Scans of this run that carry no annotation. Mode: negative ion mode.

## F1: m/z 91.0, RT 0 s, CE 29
74.0 <0.01>
90.8 <1.00>

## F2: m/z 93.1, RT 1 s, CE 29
91.8 <0.02>
92.8 <1.00>

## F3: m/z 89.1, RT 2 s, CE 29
88.7 <1.00>

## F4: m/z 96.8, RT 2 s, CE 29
52.8 <0.03>
96.8 <1.00>

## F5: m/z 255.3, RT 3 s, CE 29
88.8 <0.06>
122.7 <0.07>
125.0 <0.02>
139.0 <0.02>
154.1 <0.07>
190.3 <0.03>
213.0 <0.02>
221.5 <0.02>
224.1 <0.03>
227.0 <0.02>
230.8 <0.04>
236.0 <0.15>
237.1 <0.36>
238.3 <0.10>
241.5 <0.11>
255.3 <1.00>

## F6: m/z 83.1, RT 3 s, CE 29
82.8 <1.00>

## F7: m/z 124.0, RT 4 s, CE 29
61.8 <1.00>
79.6 <0.86>
92.9 <0.06>
104.7 <0.08>
105.7 <0.03>
123.9 <0.95>

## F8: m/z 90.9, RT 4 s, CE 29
88.9 <0.01>
90.7 <1.00>

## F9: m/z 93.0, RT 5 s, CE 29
92.7 <1.00>

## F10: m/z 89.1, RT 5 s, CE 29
58.9 <0.01>
70.9 <0.01>
88.7 <1.00>

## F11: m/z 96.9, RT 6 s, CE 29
52.7 <0.03>
96.8 <1.00>

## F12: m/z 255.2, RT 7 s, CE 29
124.0 <0.05>
162.0 <0.05>
185.0 <0.06>
186.0 <0.05>
192.9 <0.05>
195.4 <0.02>
210.0 <0.10>
211.2 <0.15>
212.2 <0.02>
226.2 <0.14>
227.2 <0.06>
236.2 <0.09>
237.1 <0.65>
239.1 <0.03>
255.3 <1.00>

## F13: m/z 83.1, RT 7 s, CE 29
82.7 <1.00>

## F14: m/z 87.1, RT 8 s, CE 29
86.7 <1.00>

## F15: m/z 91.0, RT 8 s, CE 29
72.9 <0.01>
74.9 <0.01>
90.7 <1.00>

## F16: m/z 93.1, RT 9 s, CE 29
92.0 <0.04>
92.8 <1.00>

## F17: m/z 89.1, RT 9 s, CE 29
70.9 <0.01>
88.7 <1.00>

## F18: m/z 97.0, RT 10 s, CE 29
52.7 <0.06>
96.8 <1.00>

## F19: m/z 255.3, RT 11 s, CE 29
160.8 <0.01>
172.0 <0.02>
208.8 <0.07>
210.9 <0.08>
212.2 <0.01>
213.1 <0.04>
216.5 <0.04>
225.5 <0.03>
227.3 <0.02>
228.2 <0.02>
230.8 <0.07>
236.0 <0.02>
237.2 <0.16>
238.3 <0.05>
242.9 <0.04>
255.1 <1.00>

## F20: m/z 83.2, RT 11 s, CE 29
82.8 <1.00>

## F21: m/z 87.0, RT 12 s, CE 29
85.7 <0.04>
86.7 <1.00>

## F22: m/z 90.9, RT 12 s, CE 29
59.9 <0.01>
90.7 <1.00>

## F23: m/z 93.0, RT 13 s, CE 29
61.0 <0.01>
72.9 <0.01>
73.9 <0.01>
92.7 <1.00>

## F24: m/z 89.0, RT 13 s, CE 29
87.7 <0.04>
88.7 <1.00>

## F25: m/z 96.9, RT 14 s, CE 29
52.7 <0.04>
96.9 <1.00>

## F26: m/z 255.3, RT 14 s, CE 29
149.9 <0.02>
180.0 <0.02>
186.2 <0.04>
197.1 <0.02>
211.2 <0.09>
212.0 <0.04>
212.9 <0.09>
222.1 <0.03>
230.7 <0.10>
232.8 <0.08>
236.0 <0.18>
237.0 <0.33>
238.1 <0.06>
241.3 <0.08>
255.3 <1.00>

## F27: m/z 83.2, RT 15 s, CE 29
82.7 <1.00>

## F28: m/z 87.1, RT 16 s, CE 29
86.7 <1.00>

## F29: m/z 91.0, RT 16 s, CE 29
59.1 <0.01>
90.7 <1.00>

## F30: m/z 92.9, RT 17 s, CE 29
91.9 <0.04>
92.8 <1.00>

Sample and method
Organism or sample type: Nicotiana tabacum
Run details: strain: White Burley; method: LC-MS negative ion mode, Thermo LTQ; material: leaf
Study: M-CMV infected Nicotiana tabacum
Accession: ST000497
